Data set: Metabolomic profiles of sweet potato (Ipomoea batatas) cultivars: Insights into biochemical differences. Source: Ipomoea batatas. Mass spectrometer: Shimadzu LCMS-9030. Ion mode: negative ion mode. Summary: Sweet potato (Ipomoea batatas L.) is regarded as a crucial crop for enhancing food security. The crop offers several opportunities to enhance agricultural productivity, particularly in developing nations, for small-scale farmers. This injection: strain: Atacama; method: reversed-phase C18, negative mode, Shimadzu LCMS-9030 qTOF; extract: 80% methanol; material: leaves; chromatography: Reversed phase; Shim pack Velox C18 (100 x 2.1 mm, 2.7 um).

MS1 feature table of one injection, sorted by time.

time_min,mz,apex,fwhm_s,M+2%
7.62,423.909,1.4e3,1,-
7.62,421.625,1.4e3,3,-
7.62,653.303,2.7e3,5,-
7.62,466.168,2.1e3,8,-
7.62,423.628,1.6e3,3,-
7.62,423.599,1.3e3,13,-
7.62,423.402,1.1e3,2,-
7.62,423.837,1.6e3,1,-
7.62,575.171,1.5e3,10,-
7.63,651.247,2.5e3,6,-
7.63,200.859,1.1e3,13,-
7.63,421.943,1.8e3,2,-
7.63,873.519,1.5e3,5,-
7.63,424.920,1.2e3,4,-
7.63,469.285,1.1e3,5,-
7.64,423.206,1.9e3,4,-
7.64,543.154,1.8e3,4,-
7.64,548.113,1.5e3,4,-
7.64,424.895,1.2e3,5,-
7.64,592.235,1.1e3,6,-
7.64,935.467,1.1e3,6,-
7.64,586.091,1.7e3,4,-
7.64,815.501,1.5e3,22,-
7.64,652.250,1.2e3,4,-
7.65,447.643,1.5e3,3,-
7.65,421.835,1.4e3,2,-
7.65,593.167,1.2e3,9,-
7.65,426.261,4.3e3,11,-
7.65,506.175,2.1e3,5,-
7.65,425.516,1.8e3,3,-
7.65,424.383,1.5e3,7,-
7.65,584.089,1.7e3,2,-
7.65,424.505,1.6e3,13,-
7.65,425.115,1.3e3,11,-
7.65,425.091,1.1e3,7,-
7.66,421.707,2.6e3,1,-
7.66,424.724,2.6e3,5,-
7.66,544.150,2.0e3,5,-
7.66,423.997,2.8e3,6,-
7.66,423.900,2.3e3,6,-
7.66,424.479,1.9e3,12,-
7.66,584.094,1.8e3,3,-
7.66,256.237,1.8e3,7,-
7.66,425.621,1.3e3,10,-
7.66,425.170,1.2e3,9,-
7.67,423.736,4.3e3,7,-
7.67,423.714,4.0e3,4,-
7.67,423.788,3.6e3,4,-
7.67,423.583,3.3e3,7,-
7.67,421.755,2.5e3,2,-
7.67,591.165,2.0e3,13,-
7.67,421.803,2.0e3,2,-
7.67,423.687,3.7e3,8,-
7.67,423.881,2.1e3,8,-
7.67,565.182,1.4e3,13,-
7.67,421.730,1.2e3,3,-
7.67,423.634,3.2e3,2,-
7.67,423.658,3.0e3,6,-
7.67,849.519,2.6e3,5,-
7.67,577.186,2.5e3,14,-
7.67,421.384,1.8e3,5,-
7.67,526.182,1.4e3,7,-
7.67,833.520,1.3e3,26,-
7.67,421.461,1.2e3,3,-
7.67,421.988,1.1e3,4,-
7.68,424.752,2.4e3,8,-
7.68,424.191,2.3e3,4,-
7.68,424.581,2.1e3,11,-
7.68,591.162,2.1e3,4,-
7.68,421.164,2.1e3,1,-
7.68,424.780,2.0e3,9,18
7.68,424.608,1.9e3,8,-
7.68,424.813,1.7e3,11,-
7.68,425.069,1.7e3,5,-
7.68,937.483,1.5e3,8,-
7.68,425.006,1.5e3,11,-
7.68,424.700,2.4e3,8,-
7.68,424.166,2.3e3,7,-
7.68,424.554,2.1e3,12,-
7.68,424.409,1.7e3,7,-
7.68,505.234,1.4e3,8,-
7.68,423.921,2.8e3,5,-
7.68,563.170,2.8e3,13,-
7.68,423.969,2.6e3,5,-
7.68,424.628,2.0e3,7,-
7.68,425.141,1.5e3,8,-
7.68,422.707,1.2e3,3,-
7.68,421.535,1.1e3,2,-
7.69,425.540,1.6e3,6,-
7.69,424.973,1.4e3,9,-
7.69,423.762,3.0e3,4,-
7.69,423.611,2.2e3,7,-
7.69,447.394,1.2e3,1,-
7.70,279.166,2.4e3,2,-
7.70,564.179,3.3e3,13,-
7.70,424.652,2.2e3,10,-
7.70,522.233,1.7e3,11,-
7.70,568.175,1.4e3,18,-
7.70,425.226,1.1e3,5,-
7.71,571.183,1.8e3,12,-
7.71,425.592,1.1e3,8,-
7.71,424.945,1.1e3,11,-
7.71,483.209,1.1e3,13,-
7.71,421.157,1.2e3,3,-
7.72,560.231,1.3e3,7,-
7.72,256.179,2.9e3,3,-
7.72,543.211,2.5e3,12,-
7.72,573.181,1.1e3,2,-
7.73,422.062,1.3e3,2,-
7.73,424.430,1.2e3,1,-
7.73,424.677,2.2e3,11,-
7.73,423.808,1.6e3,5,-
7.73,421.363,1.6e3,2,-
7.74,423.549,2.1e3,1,-
7.74,423.207,2.5e3,3,-
7.74,423.155,1.9e3,3,-
7.75,607.257,3.6e3,6,-
7.75,485.328,1.6e3,6,-
7.75,509.289,1.3e3,7,-
7.75,423.831,2.3e3,3,-
7.76,461.268,2.6e3,8,-
7.76,608.261,1.6e3,6,-
7.77,423.875,2.0e3,2,-
7.77,421.728,1.1e3,2,-
7.77,423.612,2.7e3,1,-
7.77,424.627,1.3e3,5,-
7.78,433.346,2.0e3,16,-
7.78,424.608,1.2e3,5,-
7.78,599.322,1.2e3,8,-
7.78,321.211,1.0e3,7,-
7.78,423.178,1.4e3,3,-
7.79,423.688,3.3e3,3,-
7.79,583.317,1.7e3,7,-
7.80,481.211,2.5e3,14,-
7.80,423.871,1.5e3,2,-
7.80,423.713,1.3e3,1,-
7.82,423.958,1.6e3,2,-
7.82,627.215,1.6e3,15,-
7.82,559.228,3.9e3,15,-
7.83,356.161,2.2e3,5,-
7.83,384.162,2.1e3,8,-
7.83,449.417,1.1e3,1,-
7.83,374.133,3.1e3,6,40
7.83,594.397,3.2e3,5,-
7.84,442.167,3.0e3,9,-
7.84,423.400,1.9e3,5,-
7.85,423.745,1.4e3,2,-
7.85,443.170,1.1e3,9,-
7.85,873.528,3.5e3,5,17
7.85,423.826,1.6e3,2,-
7.86,450.685,1.7e3,2,-
7.86,450.387,1.2e3,4,-
7.86,450.842,1.1e3,8,-
7.86,895.511,4.4e3,5,-
7.86,423.704,1.4e3,2,-
7.86,450.429,1.1e3,2,-
7.86,519.262,1.1e3,12,-
7.87,547.187,1.6e3,4,-
7.87,897.520,1.2e3,6,-
7.87,450.179,1.1e3,1,-
7.87,585.244,2.8e3,11,-
7.87,921.526,2.6e3,7,-
7.87,899.544,2.0e3,6,-
7.87,449.831,1.8e3,2,-
7.87,603.202,1.6e3,9,-
7.87,617.182,1.2e3,9,-
7.87,450.813,1.2e3,6,-
7.87,450.610,1.2e3,4,-
7.87,423.867,1.1e3,2,-
7.87,449.806,1.1e3,2,-
7.87,449.714,1.7e3,3,-
7.87,450.638,1.5e3,3,-
7.87,569.227,1.4e3,11,-
7.88,896.514,2.0e3,7,-
7.88,507.226,2.0e3,12,-
7.88,450.736,1.4e3,4,-
7.88,449.924,1.2e3,4,-
7.88,653.231,1.1e3,15,-
7.88,518.259,4.4e3,13,-
7.88,281.249,3.4e3,10,-
7.88,547.245,2.7e3,9,-
7.88,449.750,1.4e3,3,-
7.88,450.877,1.1e3,4,-
7.88,423.687,1.5e3,3,-
7.88,449.657,1.3e3,3,-
7.89,449.856,2.2e3,1,-
7.90,449.420,1.7e3,14,-
7.90,450.710,1.2e3,4,-
7.90,423.897,1.1e3,2,-
7.90,423.818,1.1e3,2,-
7.90,423.772,1.1e3,2,-
7.91,597.200,1.1e3,11,-
7.91,589.186,1.3e3,10,-
7.91,423.655,1.0e3,1,-
7.95,449.907,1.2e3,2,-
7.97,449.662,1.6e3,3,-
7.97,449.800,1.2e3,2,-
7.98,381.175,2.0e3,8,-
7.98,962.607,1.3e3,7,-
7.99,480.311,3.6e3,10,-
